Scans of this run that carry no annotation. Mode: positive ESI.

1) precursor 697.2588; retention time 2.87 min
m/z 135.0662/23|219.0990/19|257.1029/28|273.0980/18|341.1354/88|357.1302/100

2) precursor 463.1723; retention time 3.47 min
m/z 155.0635/4|257.1032/28|379.1400/50|463.1720/100

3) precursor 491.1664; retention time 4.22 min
m/z 255.0875/2|257.1029/3|269.1028/21|285.0978/19|353.1352/7|407.1345/55|473.4084/3|491.1666/100

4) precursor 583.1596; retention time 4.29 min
m/z 135.0439/16|269.1029/80|391.1396/82|461.1226/4|475.1711/8|583.1598/100

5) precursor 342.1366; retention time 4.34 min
m/z 135.0439/6|135.0662/12|220.0827/100

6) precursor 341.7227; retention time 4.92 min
m/z 91.0542/4|135.0439/6|135.0662/16|220.0828/100|257.1029/9

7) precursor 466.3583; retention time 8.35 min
m/z 89.0595/1|115.0365/17|116.0400/2|120.9657/2|158.9821/1|176.9920/6|177.9963/1|374.3114/2|466.3580/100

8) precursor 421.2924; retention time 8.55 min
m/z 77.0267/4|80.9121/4|80.9478/12|90.9765/16|95.0851/4|227.1421/6|330.8254/5|353.2421/47|421.2893/100

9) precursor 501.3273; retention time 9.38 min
m/z 55.0547/9|69.0700/13|71.0419/6|81.0700/7|83.0856/7|89.9431/5|95.0852/7|104.9678/15|110.0611/5|113.8432/5|122.9780/9|130.1632/6|158.9644/6|194.0753/6|335.7004/6|438.1311/6|501.3280/100

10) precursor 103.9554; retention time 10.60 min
m/z 62.9294/100

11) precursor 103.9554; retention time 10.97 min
m/z 62.9294/100

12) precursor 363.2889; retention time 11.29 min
m/z 90.9766/100|123.0800/12|158.9639/49|179.1426/29|226.9510/12|363.2887/48

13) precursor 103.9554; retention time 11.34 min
m/z 62.9294/100

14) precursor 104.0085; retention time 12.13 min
m/z 60.9868/6|62.9294/40|78.9971/15|97.0075/100|99.0031/6

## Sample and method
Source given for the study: environmental samples
Mass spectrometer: Q Exactive
Sample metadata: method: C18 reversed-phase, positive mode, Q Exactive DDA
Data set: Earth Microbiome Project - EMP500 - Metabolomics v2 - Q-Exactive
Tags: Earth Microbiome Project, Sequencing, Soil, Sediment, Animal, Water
